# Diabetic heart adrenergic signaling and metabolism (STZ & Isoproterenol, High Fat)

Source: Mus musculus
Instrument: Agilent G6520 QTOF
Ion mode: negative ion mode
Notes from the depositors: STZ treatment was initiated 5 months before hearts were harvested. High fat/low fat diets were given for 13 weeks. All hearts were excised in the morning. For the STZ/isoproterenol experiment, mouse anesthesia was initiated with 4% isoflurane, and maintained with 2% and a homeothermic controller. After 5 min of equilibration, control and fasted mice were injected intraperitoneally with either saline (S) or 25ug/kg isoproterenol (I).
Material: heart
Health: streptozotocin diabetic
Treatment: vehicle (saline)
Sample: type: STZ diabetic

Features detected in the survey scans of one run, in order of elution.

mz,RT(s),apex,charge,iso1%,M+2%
397.847,1560,1.2e3,-,-,-
196.892,1561,1.4e3,-,-,-
314.889,1561,1.1e3,-,-,-
398.847,1561,8.9e2,-,-,-
311.892,1562,9.8e2,-,-,-
744.055,1565,3.8e3,1,32,11
371.520,1565,1.7e3,2,30,-
191.009,1566,1.2e3,-,-,-
440.852,1567,1.3e3,-,-,-
766.064,1567,1.2e3,-,-,-
294.874,1568,9.8e2,-,-,-
350.843,1568,9.3e2,-,-,-
447.984,1569,2.7e3,1,23,-
233.030,1569,8.3e2,-,-,-
293.876,1571,1.0e3,-,-,-
257.911,1573,2.1e3,-,-,-
364.872,1575,1.7e3,-,-,-
259.907,1576,1.6e3,-,-,-
287.899,1576,1.1e3,-,-,-
318.869,1576,9.3e2,-,-,-
330.901,1581,1.0e3,-,-,-
310.887,1585,2.1e3,-,-,-
332.844,1585,8.2e2,-,-,-
461.252,1588,1.2e3,-,-,-
258.976,1589,2.2e3,-,-,-
432.245,1590,1.4e3,-,-,-
260.906,1590,8.8e2,-,-,-
196.893,1591,1.7e3,-,-,-
325.009,1591,1.2e3,-,-,-
664.299,1591,8.4e2,-,-,-
515.262,1592,8.9e2,-,-,-
234.909,1593,3.8e3,-,-,-
587.284,1593,2.5e3,1,40,-
503.253,1593,1.0e3,-,-,-
366.870,1593,9.5e2,-,-,-
661.337,1594,1.0e3,-,-,-
475.275,1594,9.8e2,-,-,-
477.255,1594,8.7e2,-,-,-
289.893,1594,8.6e2,-,-,-
663.333,1594,8.6e2,-,-,-
685.330,1594,8.4e2,1,69,-
637.321,1594,8.3e2,-,-,-
619.313,1594,8.3e2,-,-,-
607.352,1595,1.4e3,-,-,-
682.325,1595,9.4e2,-,-,-
357.075,1595,8.3e2,-,-,-
416.251,1596,1.2e3,-,-,-
753.348,1596,1.1e3,-,-,-
727.349,1596,9.5e2,-,-,-
709.330,1596,9.0e2,-,-,-
449.269,1597,1.4e3,-,-,-
434.274,1597,9.7e2,-,-,-
665.314,1597,8.5e2,-,-,-
210.919,1598,2.9e3,-,-,-
673.339,1598,1.5e3,-,-,-
489.262,1598,1.5e3,-,-,-
643.332,1598,1.3e3,1,44,-
767.355,1598,8.7e2,-,-,-
755.349,1598,8.7e2,-,-,-
233.911,1599,4.1e3,-,-,-
699.350,1599,1.6e3,-,-,-
729.345,1599,8.6e2,-,-,-
701.348,1600,1.2e3,1,48,-
501.246,1600,1.1e3,-,-,-
390.235,1600,9.7e2,-,-,-
697.325,1600,8.8e2,-,-,-
681.321,1600,8.2e2,-,-,-
487.262,1601,2.2e3,-,-,-
461.259,1601,1.9e3,-,-,-
617.321,1601,1.6e3,-,-,-
459.287,1601,1.1e3,-,-,-
268.888,1601,9.0e2,-,-,-
1039.999,1601,8.7e2,-,-,-
727.332,1601,8.4e2,-,-,-
447.256,1602,1.4e3,-,-,-
475.277,1602,9.8e2,-,-,-
433.275,1603,3.9e3,-,-,-
407.260,1603,2.0e3,1,33,-
581.342,1603,1.2e3,-,-,-
116.954,1603,1.1e3,-,-,-
473.265,1603,1.0e3,-,-,-
380.890,1604,9.0e2,-,-,-
700.354,1604,8.2e2,-,-,-
157.113,1605,2.6e3,-,-,-
337.881,1605,1.0e3,-,-,-
242.163,1606,1.2e3,-,-,-
268.885,1606,8.6e2,-,-,-
435.259,1607,1.1e3,-,-,-
448.251,1607,8.8e2,-,-,-
402.995,1608,1.1e3,-,-,-
679.187,1609,1.5e3,-,-,-
463.253,1609,9.8e2,-,-,-
959.934,1609,9.3e2,-,-,-
174.049,1609,8.7e2,-,-,-
452.979,1609,8.6e2,-,-,-
565.249,1610,3.6e3,1,28,-
449.211,1610,2.2e3,-,-,-
449.264,1610,1.6e3,-,-,-
345.061,1610,1.5e3,-,-,-
563.095,1610,1.2e3,-,-,-
680.193,1610,1.1e3,-,-,-
509.110,1610,8.7e2,-,-,-
563.232,1611,1.6e3,-,-,-
629.324,1611,1.3e3,-,-,-
247.033,1611,1.0e3,-,-,-
503.255,1611,9.2e2,-,-,-
393.012,1611,9.1e2,-,-,-
274.867,1611,8.5e2,-,-,-
629.330,1612,1.4e3,-,-,-
194.898,1613,2.5e3,-,-,-
171.127,1613,1.9e3,-,-,-
280.968,1613,1.4e3,-,-,-
459.282,1613,9.0e2,-,-,-
611.290,1614,3.8e3,1,34,18
248.959,1615,4.4e3,-,-,-
259.908,1615,1.3e3,-,-,-
615.267,1615,1.0e3,-,-,-
399.034,1616,3.1e3,1,36,-
330.961,1616,1.6e3,-,-,-
314.889,1616,9.1e2,-,-,-
715.289,1618,1.0e3,-,-,-
380.958,1619,2.6e3,-,-,-
227.187,1619,1.1e3,-,-,-
444.952,1619,9.7e2,-,-,-
1123.142,1619,9.5e2,-,-,-
693.945,1619,8.6e2,-,-,-
401.031,1620,1.5e3,-,-,-
444.957,1620,1.2e3,-,-,-
567.265,1621,2.2e3,1,35,-
451.231,1621,1.2e3,-,-,-
449.270,1621,1.0e3,-,-,-
303.216,1621,8.6e2,-,-,-
430.954,1622,3.3e3,-,-,-
494.947,1622,1.6e3,-,-,-
667.292,1623,2.2e3,1,44,-
959.930,1623,9.0e2,-,-,-
423.025,1623,8.8e2,-,-,-
199.158,1624,1.2e3,-,-,-
489.262,1624,1.0e3,-,-,-
480.950,1625,2.5e3,-,-,-
544.943,1625,1.3e3,-,-,-
174.048,1625,8.7e2,-,-,-
469.922,1625,8.5e2,-,-,-
695.255,1626,1.3e3,-,-,-
773.226,1626,9.5e2,-,-,-
807.960,1627,2.2e3,-,-,-
530.942,1627,9.1e2,-,-,-
641.283,1627,8.5e2,-,-,-
357.072,1628,1.5e3,-,-,-
379.054,1628,1.2e3,-,-,-
523.082,1628,1.0e3,-,-,-
407.256,1629,1.3e3,-,-,-
697.274,1629,1.3e3,-,-,-
603.936,1630,1.5e3,-,-,-
565.039,1630,8.2e2,-,-,-
775.244,1631,1.1e3,1,61,-
329.233,1631,9.0e2,-,-,-
297.137,1632,1.5e3,-,-,-
383.049,1632,9.6e2,-,-,-
467.109,1633,2.0e3,-,-,-
309.159,1633,1.6e3,-,-,-
279.149,1633,1.0e3,-,-,-
353.183,1633,9.8e2,-,-,-
260.907,1633,8.6e2,-,-,-
227.188,1634,4.0e3,1,20,-
639.318,1634,2.0e3,1,43,-
520.089,1636,4.5e3,-,-,-
311.152,1636,4.3e3,1,22,-
303.218,1637,1.1e3,-,-,-
478.178,1637,8.7e2,-,-,-
241.204,1638,3.2e3,-,-,-
359.100,1638,2.6e3,1,30,23
599.290,1638,1.1e3,-,-,-
294.163,1638,8.3e2,-,-,-
327.216,1639,2.6e3,-,-,-
367.209,1639,8.9e2,-,-,-
517.118,1640,1.0e3,-,-,-
349.190,1640,8.8e2,-,-,-
409.218,1641,3.0e3,-,-,-
337.187,1641,1.5e3,-,-,-
432.250,1641,8.4e2,-,-,-
427.118,1642,2.0e3,-,-,-
282.238,1642,1.8e3,-,-,-
381.214,1642,1.1e3,-,-,-
306.062,1642,1.1e3,-,-,-
524.264,1642,9.1e2,-,-,-
543.077,1643,4.5e3,1,39,40
579.053,1643,2.9e3,1,55,56
487.063,1643,1.6e3,1,40,-
539.119,1643,1.2e3,-,-,-
544.076,1644,1.6e3,-,-,-
307.179,1644,1.4e3,-,-,-
479.164,1644,1.1e3,-,-,-
410.218,1644,1.0e3,-,-,-
463.103,1644,9.3e2,-,-,-
339.183,1645,1.9e3,-,-,-
485.063,1645,1.8e3,-,-,-
487.058,1645,1.7e3,1,38,-
569.073,1645,9.9e2,-,-,-
595.292,1646,3.0e3,1,38,-
593.104,1646,1.5e3,1,48,65
556.302,1646,8.7e2,-,-,-
971.467,1647,1.2e3,1,56,-
792.553,1647,8.8e2,-,-,-
433.275,1648,1.5e3,-,-,-
194.897,1649,2.7e3,-,-,-
391.267,1649,1.8e3,-,-,-
351.203,1649,1.1e3,-,-,-
269.234,1650,1.5e3,-,-,-
321.192,1650,1.5e3,1,26,-
466.104,1650,1.1e3,-,-,-
435.237,1650,1.1e3,-,-,-
272.869,1652,1.8e3,-,-,-
292.876,1652,1.1e3,-,-,-
557.433,1655,1.4e3,-,-,-
653.069,1655,1.1e3,-,-,-
818.539,1655,9.3e2,-,-,-
288.892,1656,1.0e3,-,-,-
790.508,1657,1.9e3,-,-,-
808.488,1657,8.9e2,-,-,-
909.514,1658,3.1e3,1,53,-
521.084,1658,1.5e3,-,-,-
234.911,1659,9.3e2,-,-,-
480.949,1660,8.6e2,-,-,-
461.250,1661,9.9e2,1,45,-
559.449,1666,1.7e3,1,47,-
288.897,1666,9.5e2,-,-,-
275.092,1666,8.2e2,-,-,-
479.154,1668,3.6e3,1,44,18
714.159,1668,2.5e3,-,-,-
923.472,1668,2.4e3,1,56,22
659.170,1668,2.1e3,-,-,-
518.129,1668,1.3e3,-,-,-
393.228,1668,1.0e3,-,-,-
808.479,1668,8.5e2,1,80,-
774.492,1670,1.1e3,-,-,-
713.158,1671,4.3e3,-,-,-
715.157,1671,3.2e3,1,45,22
914.536,1672,9.5e2,-,-,-
808.492,1673,1.1e3,-,-,-
211.066,1673,9.3e2,-,-,-
661.176,1673,8.5e2,-,-,-
577.109,1674,1.2e3,-,-,-
480.284,1674,8.4e2,-,-,-
369.222,1675,1.1e3,-,-,-
863.521,1675,1.1e3,-,-,-
784.465,1675,9.0e2,-,-,-
958.201,1676,8.7e2,-,-,-
968.511,1677,8.7e2,-,-,-
461.246,1677,8.5e2,-,-,-
289.043,1678,9.3e2,-,-,-
520.089,1679,1.1e3,-,-,-
579.111,1679,9.5e2,-,-,-
146.017,1679,8.4e2,-,-,-
774.125,1681,1.7e3,-,-,-
285.082,1681,9.2e2,-,-,-
775.121,1682,1.9e3,-,-,-
577.114,1682,1.4e3,1,41,-
575.093,1682,9.9e2,1,44,-
257.908,1683,1.0e3,-,-,-
640.179,1683,9.7e2,-,-,-
773.122,1684,2.8e3,-,-,-
889.527,1684,2.4e3,-,-,-
791.546,1684,1.9e3,-,-,-
422.214,1684,8.7e2,-,-,-
407.253,1684,8.3e2,-,-,-
539.115,1685,9.8e2,-,-,-
621.290,1686,1.3e3,-,-,-
776.121,1686,9.5e2,-,-,-
989.486,1687,9.2e2,1,57,-
913.536,1688,2.4e3,-,-,-
327.215,1688,9.1e2,-,-,-
433.274,1688,8.3e2,-,-,-
257.911,1689,1.2e3,-,-,-
832.547,1690,1.7e3,-,-,-
589.146,1690,1.5e3,-,-,-
211.068,1691,1.2e3,-,-,-
367.226,1692,2.3e3,-,-,-
945.471,1692,1.3e3,-,-,-
332.254,1693,1.2e3,-,-,-
256.221,1693,1.1e3,-,-,-
591.143,1693,1.0e3,1,51,-
391.272,1694,2.1e3,-,-,-
623.322,1694,1.6e3,-,-,-
286.896,1694,8.5e2,-,-,-
590.148,1694,8.3e2,-,-,-
959.938,1695,1.2e3,-,-,-
553.171,1695,1.2e3,-,-,-
520.087,1695,9.1e2,-,-,-
967.510,1696,1.5e3,-,-,-
247.033,1696,9.9e2,-,-,-
914.547,1696,8.4e2,-,-,-
944.476,1697,1.2e3,-,-,-
329.272,1697,1.1e3,-,-,-
907.496,1698,2.8e3,1,58,-
644.475,1698,1.5e3,-,-,-
332.253,1698,1.3e3,-,-,-
194.895,1699,1.1e3,-,-,-
820.530,1699,8.7e2,-,-,-
897.557,1699,8.4e2,-,-,-
943.473,1700,2.1e3,-,-,-
968.513,1701,8.5e2,-,-,-
792.552,1703,1.2e3,-,-,-
463.124,1703,9.9e2,1,38,-
938.957,1703,9.0e2,-,-,-
391.269,1704,2.4e3,-,-,-
259.908,1704,1.1e3,-,-,-
406.138,1704,1.0e3,-,-,-
670.493,1707,8.7e2,-,-,-
284.253,1708,8.2e2,-,-,-
407.254,1711,8.8e2,-,-,-
789.956,1711,8.3e2,-,-,-
592.344,1712,1.7e3,-,-,-
971.470,1713,1.1e3,-,-,-
1185.693,1715,2.7e3,-,-,-
965.478,1715,1.1e3,-,-,-
331.251,1716,4.5e3,-,-,-
482.234,1716,1.5e3,2,45,-
1187.699,1717,8.8e2,-,-,-
841.941,1719,1.4e3,1,26,-
925.488,1719,1.1e3,1,54,-
262.992,1719,1.1e3,-,-,-
697.147,1720,2.5e3,1,50,26
784.464,1720,8.3e2,-,-,-
661.174,1721,1.3e3,1,41,47
819.544,1721,1.1e3,-,-,-
1186.696,1722,1.8e3,-,-,-
991.915,1722,8.3e2,-,-,-
695.147,1723,4.1e3,1,56,-
844.523,1723,1.0e3,-,-,-
872.516,1724,9.9e2,-,-,-
659.173,1725,4.1e3,1,53,-
461.236,1725,1.3e3,1,41,-
616.339,1727,1.2e3,-,-,-
923.475,1729,1.7e3,-,-,-
709.199,1731,1.5e3,1,64,71
673.225,1731,1.4e3,1,59,-
256.223,1731,1.2e3,-,-,-
592.843,1733,1.5e3,-,-,-
924.481,1733,9.7e2,-,-,-
198.943,1734,1.4e3,-,-,-
820.526,1735,1.2e3,-,-,-
282.239,1736,8.6e2,-,-,-
391.267,1736,8.3e2,-,-,-
285.084,1738,8.8e2,-,-,-
749.486,1738,8.5e2,-,-,-
380.959,1739,9.1e2,-,-,-
248.962,1741,1.1e3,-,-,-
846.495,1743,9.9e2,-,-,-
227.187,1743,9.3e2,-,-,-
820.533,1747,1.4e3,-,-,-
265.133,1747,9.7e2,-,-,-
407.137,1748,9.0e2,-,-,-
247.034,1749,9.3e2,-,-,-
233.029,1750,8.6e2,-,-,-
856.480,1751,3.0e3,-,-,-
289.041,1751,8.7e2,-,-,-
592.339,1752,2.1e3,-,-,-
443.116,1753,1.2e3,-,-,-
837.507,1757,3.2e3,-,-,-
227.188,1757,8.5e2,-,-,-
872.510,1758,1.2e3,-,-,-
391.274,1758,9.5e2,-,-,-
442.114,1761,1.0e3,-,-,-
857.483,1762,1.8e3,-,-,-
700.478,1767,8.3e2,-,-,-
832.550,1768,3.4e3,-,-,-
422.212,1768,9.0e2,-,-,-
833.252,1768,8.8e2,-,-,-
247.030,1770,9.9e2,-,-,-
329.272,1771,2.5e3,-,-,-
791.523,1771,1.2e3,-,-,-
637.188,1774,8.3e2,-,-,-
389.291,1776,1.3e3,-,-,-
769.467,1777,1.1e3,-,-,-
847.521,1777,8.5e2,-,-,-
779.459,1779,2.5e3,-,-,-
796.280,1779,9.2e2,-,-,-
821.545,1781,1.5e3,-,-,-
863.525,1785,4.5e3,-,-,-
259.907,1785,8.6e2,-,-,-
248.960,1786,1.3e3,-,-,-
794.280,1787,4.0e3,1,51,-
780.466,1787,1.2e3,-,-,-
275.093,1787,9.2e2,-,-,-
896.560,1788,4.6e3,-,-,-
769.475,1788,1.3e3,-,-,-
285.084,1788,8.8e2,-,-,-
833.252,1790,1.1e3,-,-,-
430.955,1790,9.0e2,-,-,-
750.504,1792,1.4e3,-,-,-
777.474,1792,9.6e2,-,-,-
808.545,1792,8.6e2,-,-,-
233.031,1793,8.2e2,-,-,-
465.106,1794,1.4e3,-,-,-
778.490,1794,8.5e2,-,-,-
833.552,1795,2.0e3,-,-,-
726.519,1795,1.3e3,1,54,-
289.044,1795,1.1e3,-,-,-
700.467,1797,1.2e3,-,-,-
